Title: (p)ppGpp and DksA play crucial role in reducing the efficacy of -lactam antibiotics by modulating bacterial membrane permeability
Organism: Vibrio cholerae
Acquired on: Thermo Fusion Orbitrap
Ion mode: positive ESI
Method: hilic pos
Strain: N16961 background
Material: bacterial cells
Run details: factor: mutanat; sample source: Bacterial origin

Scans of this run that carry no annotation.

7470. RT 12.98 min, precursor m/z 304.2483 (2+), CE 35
{"m_z": [69.070, 111.117, 112.896, 114.893, 199.170, 258.935, 380.667, 421.236, 474.584, 594.689],
 "RelativeIntensity": [530, 999, 143, 101, 220, 47, 53, 45, 49, 49]}

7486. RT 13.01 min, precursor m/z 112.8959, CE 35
{"m_z": [51.605, 55.541, 68.102, 87.246, 97.337, 109.171, 112.896],
 "RelativeIntensity": [477, 524, 474, 541, 536, 617, 999]}

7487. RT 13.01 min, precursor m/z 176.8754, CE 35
{"m_z": [62.793, 64.694, 68.878, 84.240, 93.690, 110.587, 130.511, 132.727, 141.940, 176.876],
 "RelativeIntensity": [121, 123, 128, 117, 111, 113, 121, 119, 112, 999]}

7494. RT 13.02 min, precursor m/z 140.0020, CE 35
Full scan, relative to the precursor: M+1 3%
{"m_z": [69.034, 82.035, 117.996],
 "RelativeIntensity": [999, 355, 288]}

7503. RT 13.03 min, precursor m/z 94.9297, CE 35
{"m_z": [59.892, 74.092, 77.021, 94.930],
 "RelativeIntensity": [395, 453, 404, 999]}

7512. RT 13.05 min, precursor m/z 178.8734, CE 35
{"m_z": [61.993, 88.022, 149.982, 149.998, 178.874],
 "RelativeIntensity": [434, 808, 519, 821, 999]}

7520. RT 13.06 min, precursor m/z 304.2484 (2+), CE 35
{"m_z": [60.979, 67.183, 69.070, 74.527, 111.117, 112.896, 114.894, 142.919, 173.546, 199.170],
 "RelativeIntensity": [44, 50, 602, 41, 999, 142, 57, 42, 152, 202]}

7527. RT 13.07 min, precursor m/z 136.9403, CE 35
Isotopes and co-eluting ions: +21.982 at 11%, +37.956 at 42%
{"m_z": [81.070, 95.086, 96.013],
 "RelativeIntensity": [999, 600, 313]}

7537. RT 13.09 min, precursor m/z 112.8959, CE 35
{"m_z": [63.103, 112.896],
 "RelativeIntensity": [396, 999]}

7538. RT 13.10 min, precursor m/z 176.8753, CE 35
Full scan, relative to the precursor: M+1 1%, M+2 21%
{"m_z": [57.959, 111.079, 119.907, 176.876],
 "RelativeIntensity": [107, 202, 113, 999]}

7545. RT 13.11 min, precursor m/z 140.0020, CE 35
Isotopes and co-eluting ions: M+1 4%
{"m_z": [51.474, 53.395, 53.587, 61.963, 67.546, 69.034, 85.582, 133.696],
 "RelativeIntensity": [321, 284, 317, 330, 309, 999, 339, 372]}

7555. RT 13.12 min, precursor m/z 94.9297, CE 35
{"m_z": [72.152, 78.305, 94.930],
 "RelativeIntensity": [979, 868, 999]}

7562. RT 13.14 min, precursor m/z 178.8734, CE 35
{"m_z": [61.004, 78.941, 88.022, 178.875],
 "RelativeIntensity": [779, 663, 899, 999]}

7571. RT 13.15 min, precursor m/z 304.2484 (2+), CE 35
{"m_z": [69.070, 87.935, 94.930, 99.959, 111.117, 112.896, 173.547, 199.170, 226.334, 249.802],
 "RelativeIntensity": [579, 46, 46, 45, 999, 130, 87, 199, 47, 52]}

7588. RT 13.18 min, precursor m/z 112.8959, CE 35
{"m_z": [51.228, 69.154, 69.392, 79.406, 80.405, 84.754, 90.466, 96.233, 112.896],
 "RelativeIntensity": [470, 491, 539, 424, 447, 536, 564, 444, 999]}

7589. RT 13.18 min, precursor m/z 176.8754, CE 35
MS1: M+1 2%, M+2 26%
{"m_z": [57.622, 60.247, 68.363, 68.787, 88.997, 171.148, 176.876],
 "RelativeIntensity": [108, 109, 117, 105, 118, 129, 999]}

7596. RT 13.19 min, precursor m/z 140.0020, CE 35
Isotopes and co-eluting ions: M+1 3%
{"m_z": [51.294, 52.264, 53.007, 53.383, 69.034, 78.165, 94.181, 96.491, 101.832, 106.877],
 "RelativeIntensity": [317, 247, 242, 353, 999, 269, 336, 272, 288, 267]}

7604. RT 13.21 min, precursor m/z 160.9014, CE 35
{"m_z": [61.968, 66.981, 110.944, 160.902],
 "RelativeIntensity": [540, 584, 517, 999]}

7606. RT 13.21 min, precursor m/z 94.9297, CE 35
{"m_z": [68.999, 72.051, 82.939],
 "RelativeIntensity": [999, 948, 899]}

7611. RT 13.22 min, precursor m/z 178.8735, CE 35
{"m_z": [74.067, 75.956, 111.862, 137.077, 178.874],
 "RelativeIntensity": [488, 627, 505, 496, 999]}

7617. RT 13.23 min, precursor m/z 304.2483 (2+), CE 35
{"m_z": [55.054, 69.070, 111.117, 112.896, 114.894, 173.535, 199.170, 287.112, 289.960, 477.723],
 "RelativeIntensity": [55, 672, 999, 108, 58, 114, 221, 43, 45, 49]}

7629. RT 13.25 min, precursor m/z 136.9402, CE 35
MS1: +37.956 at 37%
{"m_z": [81.070, 93.100, 111.989],
 "RelativeIntensity": [999, 260, 257]}

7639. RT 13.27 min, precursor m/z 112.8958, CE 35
{"m_z": [52.364, 55.590, 56.324, 65.417, 65.829, 75.203, 83.826, 97.972, 103.686, 112.896],
 "RelativeIntensity": [437, 436, 553, 412, 414, 443, 551, 448, 472, 999]}

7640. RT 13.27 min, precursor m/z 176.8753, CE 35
{"m_z": [60.409, 60.434, 63.094, 63.196, 64.489, 69.443, 98.005, 106.438, 155.752, 176.876],
 "RelativeIntensity": [143, 132, 135, 136, 124, 150, 131, 131, 150, 999]}

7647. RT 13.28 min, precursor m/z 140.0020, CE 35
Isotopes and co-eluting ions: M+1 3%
{"m_z": [50.945, 56.995, 69.034],
 "RelativeIntensity": [324, 279, 999]}

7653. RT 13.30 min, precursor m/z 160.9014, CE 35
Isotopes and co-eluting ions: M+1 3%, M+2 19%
{"m_z": [65.107, 72.287, 87.044, 87.522, 91.310, 110.565, 111.391, 138.321, 142.609, 160.902],
 "RelativeIntensity": [386, 346, 322, 369, 341, 335, 364, 345, 363, 999]}

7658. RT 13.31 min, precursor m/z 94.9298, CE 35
{"m_z": [50.021, 57.895, 69.926, 94.930],
 "RelativeIntensity": [786, 891, 874, 999]}

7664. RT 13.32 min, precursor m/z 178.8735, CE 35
{"m_z": [57.962, 61.918, 64.947, 88.022, 133.045, 178.874],
 "RelativeIntensity": [404, 512, 447, 999, 461, 936]}

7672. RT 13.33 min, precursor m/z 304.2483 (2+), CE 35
{"m_z": [69.070, 78.261, 99.437, 111.117, 112.896, 114.893, 173.534, 199.170, 217.953, 276.618],
 "RelativeIntensity": [610, 42, 42, 999, 135, 66, 91, 276, 39, 47]}

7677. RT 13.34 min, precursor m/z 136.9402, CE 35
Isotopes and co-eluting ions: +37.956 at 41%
{"m_z": [51.015, 51.023, 81.070, 95.086],
 "RelativeIntensity": [278, 232, 999, 439]}

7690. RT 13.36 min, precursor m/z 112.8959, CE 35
{"m_z": [57.380, 62.122, 72.439, 79.459, 81.559, 83.407, 85.708, 86.753, 103.015, 112.896],
 "RelativeIntensity": [348, 374, 428, 390, 352, 336, 351, 352, 473, 999]}

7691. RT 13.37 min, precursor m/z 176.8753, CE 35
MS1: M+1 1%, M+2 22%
{"m_z": [52.166, 55.628, 59.662, 60.399, 65.869, 66.962, 92.330, 93.541, 132.436, 176.876],
 "RelativeIntensity": [116, 108, 116, 102, 109, 115, 108, 119, 110, 999]}

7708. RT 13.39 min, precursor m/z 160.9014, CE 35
{"m_z": [51.956, 64.133, 64.439, 77.742, 88.674, 156.324, 158.502, 160.902],
 "RelativeIntensity": [295, 304, 315, 310, 287, 311, 320, 999]}

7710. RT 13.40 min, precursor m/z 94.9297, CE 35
{"m_z": [72.215, 75.389, 89.797, 91.725],
 "RelativeIntensity": [730, 999, 709, 792]}

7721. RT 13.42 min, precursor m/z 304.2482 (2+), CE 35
{"m_z": [55.054, 69.070, 87.368, 111.117, 112.896, 114.893, 199.170, 345.819, 434.963, 509.895],
 "RelativeIntensity": [40, 582, 45, 999, 81, 55, 209, 42, 41, 41]}

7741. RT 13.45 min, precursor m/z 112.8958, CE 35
{"m_z": [86.770, 100.201, 112.896],
 "RelativeIntensity": [621, 775, 999]}

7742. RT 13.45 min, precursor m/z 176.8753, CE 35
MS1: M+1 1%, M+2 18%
{"m_z": [82.937, 98.069, 111.079, 134.907, 176.876],
 "RelativeIntensity": [107, 96, 162, 96, 999]}

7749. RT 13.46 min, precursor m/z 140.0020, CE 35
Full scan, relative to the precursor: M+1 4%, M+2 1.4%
{"m_z": [69.034, 79.880, 103.096],
 "RelativeIntensity": [999, 309, 290]}

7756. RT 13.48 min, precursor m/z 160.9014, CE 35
{"m_z": [52.773, 53.089, 57.854, 68.627, 82.214, 109.584, 134.484, 135.744, 154.962, 160.902],
 "RelativeIntensity": [584, 618, 627, 539, 532, 524, 641, 589, 548, 999]}

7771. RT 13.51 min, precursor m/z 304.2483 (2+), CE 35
{"m_z": [55.055, 69.070, 111.117, 112.896, 114.893, 173.547, 192.736, 199.170, 253.461, 318.344],
 "RelativeIntensity": [59, 701, 999, 76, 106, 86, 40, 187, 45, 46]}

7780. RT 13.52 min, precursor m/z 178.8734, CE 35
{"m_z": [88.022, 113.001, 178.874],
 "RelativeIntensity": [784, 499, 999]}

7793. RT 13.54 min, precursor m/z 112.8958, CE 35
{"m_z": [61.710, 66.369, 69.523, 69.556, 69.746, 75.306, 112.896],
 "RelativeIntensity": [600, 728, 623, 626, 651, 640, 999]}

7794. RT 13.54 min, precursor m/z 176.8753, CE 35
{"m_z": [53.926, 136.139, 139.909, 142.032, 176.876],
 "RelativeIntensity": [137, 154, 137, 139, 999]}

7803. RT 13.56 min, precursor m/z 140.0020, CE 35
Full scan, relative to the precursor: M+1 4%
{"m_z": [54.024, 57.972, 69.034, 125.040],
 "RelativeIntensity": [210, 243, 999, 207]}

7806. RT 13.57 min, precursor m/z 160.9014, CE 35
{"m_z": [52.645, 53.780, 57.613, 57.688, 69.097, 79.720, 82.447, 86.830, 135.440, 160.902],
 "RelativeIntensity": [420, 353, 367, 396, 372, 351, 419, 388, 400, 999]}

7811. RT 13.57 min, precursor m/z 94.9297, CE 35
{"m_z": [51.478, 61.673, 65.852, 70.727, 74.737, 90.318],
 "RelativeIntensity": [808, 917, 999, 848, 815, 873]}

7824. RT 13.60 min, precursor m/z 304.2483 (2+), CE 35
{"m_z": [58.349, 69.070, 102.822, 111.117, 112.896, 114.894, 199.170, 207.186, 221.197, 332.782],
 "RelativeIntensity": [38, 515, 37, 999, 140, 76, 177, 39, 37, 39]}

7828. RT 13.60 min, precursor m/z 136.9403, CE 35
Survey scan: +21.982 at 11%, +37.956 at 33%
{"m_z": [81.070, 95.086, 119.036],
 "RelativeIntensity": [999, 757, 301]}

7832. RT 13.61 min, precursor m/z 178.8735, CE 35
{"m_z": [88.022, 98.957, 111.115, 136.074, 137.067, 151.141, 178.874],
 "RelativeIntensity": [862, 483, 542, 614, 465, 596, 999]}

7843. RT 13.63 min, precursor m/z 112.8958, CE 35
{"m_z": [62.009, 104.119, 112.896],
 "RelativeIntensity": [399, 384, 999]}

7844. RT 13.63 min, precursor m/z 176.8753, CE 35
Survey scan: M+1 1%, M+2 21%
{"m_z": [50.997, 59.049, 87.010, 93.103, 102.949, 127.831, 176.876],
 "RelativeIntensity": [98, 110, 110, 111, 136, 111, 999]}

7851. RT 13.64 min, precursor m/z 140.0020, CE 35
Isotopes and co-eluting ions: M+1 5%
{"m_z": [53.829, 63.749, 68.277, 69.034, 79.559, 88.524, 91.404, 126.145],
 "RelativeIntensity": [387, 275, 319, 999, 291, 349, 340, 315]}

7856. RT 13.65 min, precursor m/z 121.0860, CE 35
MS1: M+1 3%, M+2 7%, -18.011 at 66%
{"m_z": [51.976],
 "RelativeIntensity": [999]}

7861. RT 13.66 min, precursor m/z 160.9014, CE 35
{"m_z": [55.064, 59.805, 78.795, 85.653, 105.666, 109.122, 125.491, 139.702, 160.902],
 "RelativeIntensity": [540, 526, 610, 553, 593, 641, 669, 585, 999]}

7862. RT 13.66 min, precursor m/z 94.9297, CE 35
{"m_z": [59.255, 60.473, 60.757, 61.612, 68.192, 71.097, 76.401, 80.308, 84.273, 87.193],
 "RelativeIntensity": [945, 821, 842, 937, 849, 899, 902, 999, 868, 980]}

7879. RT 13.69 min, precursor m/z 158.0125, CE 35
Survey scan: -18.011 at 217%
{"m_z": [72.076, 98.976, 99.068, 102.092],
 "RelativeIntensity": [735, 999, 539, 840]}

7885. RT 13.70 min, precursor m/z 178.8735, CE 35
{"m_z": [64.951, 88.022, 100.900, 128.031, 167.052, 178.874],
 "RelativeIntensity": [402, 572, 370, 489, 418, 999]}

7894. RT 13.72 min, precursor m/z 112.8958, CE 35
{"m_z": [50.089, 53.481, 64.702, 75.687, 81.358, 89.405, 100.797, 102.180, 104.319, 112.896],
 "RelativeIntensity": [408, 408, 484, 385, 394, 380, 363, 424, 433, 999]}

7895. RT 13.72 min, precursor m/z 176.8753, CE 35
{"m_z": [66.051, 108.966, 111.079, 176.876],
 "RelativeIntensity": [125, 147, 150, 999]}

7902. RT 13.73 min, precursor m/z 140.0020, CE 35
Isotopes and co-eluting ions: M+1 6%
{"m_z": [67.070, 69.034, 83.050, 116.974],
 "RelativeIntensity": [317, 999, 305, 272]}

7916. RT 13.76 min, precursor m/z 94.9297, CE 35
{"m_z": [94.065, 94.930, 94.945, 95.061],
 "RelativeIntensity": [999, 345, 192, 256]}

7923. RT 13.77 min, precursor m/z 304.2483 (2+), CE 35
{"m_z": [63.907, 63.959, 69.070, 111.117, 112.896, 114.893, 125.154, 199.170, 495.964, 581.179],
 "RelativeIntensity": [38, 41, 574, 999, 145, 87, 38, 232, 38, 43]}

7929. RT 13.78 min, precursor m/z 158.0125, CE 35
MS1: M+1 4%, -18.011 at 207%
{"m_z": [57.924, 62.963, 98.976],
 "RelativeIntensity": [577, 636, 999]}

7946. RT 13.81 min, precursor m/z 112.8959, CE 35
{"m_z": [56.017, 87.794, 92.712, 108.712, 112.896],
 "RelativeIntensity": [420, 416, 416, 445, 999]}

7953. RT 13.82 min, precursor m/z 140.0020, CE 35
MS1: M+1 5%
{"m_z": [53.439, 63.436, 65.759, 67.649, 69.034, 79.767, 85.033, 103.538, 136.445, 138.204],
 "RelativeIntensity": [261, 261, 259, 210, 999, 205, 279, 245, 230, 249]}

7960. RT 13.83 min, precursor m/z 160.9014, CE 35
{"m_z": [62.264, 65.345, 68.703, 71.733, 73.488, 134.548, 151.777, 160.902],
 "RelativeIntensity": [560, 436, 418, 549, 450, 475, 448, 999]}

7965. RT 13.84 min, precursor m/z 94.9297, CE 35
{"m_z": [52.060, 73.001, 94.930],
 "RelativeIntensity": [423, 484, 999]}

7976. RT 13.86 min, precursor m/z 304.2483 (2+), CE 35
{"m_z": [55.054, 69.070, 83.804, 111.117, 112.896, 114.893, 119.835, 145.090, 173.535, 199.170],
 "RelativeIntensity": [44, 562, 44, 999, 93, 71, 44, 48, 101, 267]}

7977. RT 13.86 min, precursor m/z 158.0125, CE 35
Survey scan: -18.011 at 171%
{"m_z": [58.019, 98.976, 116.986],
 "RelativeIntensity": [553, 999, 696]}

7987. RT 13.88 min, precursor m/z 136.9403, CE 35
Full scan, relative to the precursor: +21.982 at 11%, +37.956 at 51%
{"m_z": [53.937, 53.981, 58.087, 67.055, 77.063, 81.070, 84.102, 95.086, 133.146],
 "RelativeIntensity": [313, 250, 277, 280, 288, 999, 281, 538, 255]}

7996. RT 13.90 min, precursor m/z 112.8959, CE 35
{"m_z": [61.223, 62.390, 68.519, 76.079, 100.178, 100.352, 100.572, 112.896],
 "RelativeIntensity": [601, 572, 602, 607, 529, 563, 590, 999]}

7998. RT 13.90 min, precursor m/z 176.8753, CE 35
{"m_z": [56.322, 65.857, 92.605, 98.573, 108.557, 119.438, 147.591, 173.546, 176.876],
 "RelativeIntensity": [125, 120, 94, 92, 100, 102, 106, 204, 999]}

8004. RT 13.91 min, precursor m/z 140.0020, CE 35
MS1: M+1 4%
{"m_z": [55.562, 55.826, 56.369, 69.034, 75.371, 99.215],
 "RelativeIntensity": [222, 205, 224, 999, 296, 236]}

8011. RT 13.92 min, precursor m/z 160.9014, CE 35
{"m_z": [60.041, 69.030, 81.017, 160.902],
 "RelativeIntensity": [345, 383, 410, 999]}

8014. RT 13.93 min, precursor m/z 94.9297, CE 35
{"m_z": [53.035, 54.658, 56.337, 61.831, 62.707, 63.109, 78.370],
 "RelativeIntensity": [787, 964, 863, 876, 889, 999, 912]}

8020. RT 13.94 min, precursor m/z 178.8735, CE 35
{"m_z": [101.969, 127.170, 140.938, 161.058, 178.874],
 "RelativeIntensity": [494, 507, 495, 562, 999]}

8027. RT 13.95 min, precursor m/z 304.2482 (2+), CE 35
{"m_z": [51.139, 69.070, 111.117, 112.896, 114.894, 131.876, 173.535, 182.625, 199.170, 228.546],
 "RelativeIntensity": [40, 620, 999, 98, 53, 41, 64, 44, 194, 50]}

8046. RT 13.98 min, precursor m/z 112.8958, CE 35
{"m_z": [56.956, 92.991, 93.998, 112.896],
 "RelativeIntensity": [425, 428, 493, 999]}

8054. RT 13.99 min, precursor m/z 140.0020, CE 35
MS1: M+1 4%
{"m_z": [51.636, 57.195, 57.682, 62.198, 69.034, 77.981, 87.803, 90.445, 106.218, 108.789],
 "RelativeIntensity": [207, 205, 206, 211, 999, 263, 218, 202, 256, 246]}

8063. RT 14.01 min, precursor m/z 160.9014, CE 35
{"m_z": [56.927, 87.044, 117.039, 139.025, 160.902],
 "RelativeIntensity": [280, 342, 295, 297, 999]}

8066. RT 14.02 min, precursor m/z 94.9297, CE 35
{"m_z": [52.028, 68.076, 70.063, 94.930],
 "RelativeIntensity": [575, 458, 460, 999]}

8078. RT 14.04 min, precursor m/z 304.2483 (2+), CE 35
{"m_z": [54.667, 69.070, 111.117, 112.896, 114.894, 173.547, 199.170, 269.640, 270.137, 279.526],
 "RelativeIntensity": [39, 561, 999, 84, 62, 69, 275, 42, 39, 40]}

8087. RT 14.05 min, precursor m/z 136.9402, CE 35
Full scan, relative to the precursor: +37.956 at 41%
{"m_z": [67.055, 81.070, 91.054, 95.086, 106.920, 115.103, 119.035, 131.891],
 "RelativeIntensity": [348, 999, 310, 599, 297, 269, 423, 257]}

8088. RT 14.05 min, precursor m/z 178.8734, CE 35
{"m_z": [59.195, 64.597, 71.145, 88.022, 127.271, 154.741, 176.416, 176.478, 178.874],
 "RelativeIntensity": [644, 675, 587, 848, 550, 619, 591, 577, 999]}

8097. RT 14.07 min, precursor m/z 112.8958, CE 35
{"m_z": [51.643, 57.498, 57.743, 67.282, 92.397, 112.896],
 "RelativeIntensity": [324, 289, 283, 285, 289, 999]}

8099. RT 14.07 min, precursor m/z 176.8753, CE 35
{"m_z": [50.684, 58.908, 64.841, 88.706, 98.206, 109.068, 120.684, 122.474, 136.479, 176.876],
 "RelativeIntensity": [109, 108, 99, 101, 110, 113, 122, 108, 122, 999]}

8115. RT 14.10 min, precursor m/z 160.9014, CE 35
{"m_z": [65.053, 71.066, 105.912, 129.892, 160.902],
 "RelativeIntensity": [401, 476, 468, 485, 999]}

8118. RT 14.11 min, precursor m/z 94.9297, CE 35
{"m_z": [52.955, 57.067, 63.895, 86.020, 94.930],
 "RelativeIntensity": [665, 684, 778, 742, 999]}

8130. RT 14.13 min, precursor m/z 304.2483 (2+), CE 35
{"m_z": [69.070, 111.117, 112.896, 114.894, 122.364, 182.347, 199.170, 208.018, 215.072, 591.498],
 "RelativeIntensity": [657, 999, 120, 71, 44, 42, 206, 44, 47, 43]}

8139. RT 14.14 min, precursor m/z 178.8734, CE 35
{"m_z": [58.009, 68.900, 108.025, 112.037, 127.112, 166.072, 178.873],
 "RelativeIntensity": [627, 671, 751, 660, 659, 606, 999]}

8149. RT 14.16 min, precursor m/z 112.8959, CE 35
{"m_z": [63.026, 68.888, 89.092, 112.896],
 "RelativeIntensity": [543, 450, 444, 999]}

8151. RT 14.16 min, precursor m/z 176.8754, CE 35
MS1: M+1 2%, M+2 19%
{"m_z": [58.244, 63.447, 66.563, 74.867, 77.782, 100.208, 127.661, 137.134, 176.876],
 "RelativeIntensity": [138, 125, 143, 118, 139, 132, 172, 142, 999]}

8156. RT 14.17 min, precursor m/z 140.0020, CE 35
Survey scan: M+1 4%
{"m_z": [55.559, 62.673, 69.034, 70.273, 81.219, 86.740, 111.389],
 "RelativeIntensity": [425, 461, 999, 414, 397, 360, 444]}

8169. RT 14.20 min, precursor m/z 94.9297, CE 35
{"m_z": [94.066, 94.930, 95.061, 95.069],
 "RelativeIntensity": [999, 251, 249, 227]}

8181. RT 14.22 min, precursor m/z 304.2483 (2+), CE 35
{"m_z": [69.070, 74.771, 106.218, 111.117, 112.896, 114.894, 169.041, 199.170, 316.516, 455.940],
 "RelativeIntensity": [678, 39, 37, 999, 105, 58, 37, 223, 41, 41]}

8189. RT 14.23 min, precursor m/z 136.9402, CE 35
{"m_z": [69.011, 79.055, 81.070, 95.086],
 "RelativeIntensity": [207, 241, 999, 683]}

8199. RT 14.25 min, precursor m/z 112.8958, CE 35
{"m_z": [50.003, 52.742, 55.279, 56.590, 59.261, 74.486, 87.410, 112.896],
 "RelativeIntensity": [874, 891, 751, 800, 753, 922, 820, 999]}

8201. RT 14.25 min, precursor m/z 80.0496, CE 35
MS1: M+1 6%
{"m_z": [53.039, 80.050],
 "RelativeIntensity": [108, 999]}

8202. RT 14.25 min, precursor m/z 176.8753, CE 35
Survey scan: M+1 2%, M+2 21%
{"m_z": [98.051, 111.079, 147.000, 152.081, 176.876],
 "RelativeIntensity": [122, 167, 147, 135, 999]}

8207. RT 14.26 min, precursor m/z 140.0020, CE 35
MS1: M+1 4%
{"m_z": [69.034, 69.036, 79.055],
 "RelativeIntensity": [999, 204, 207]}
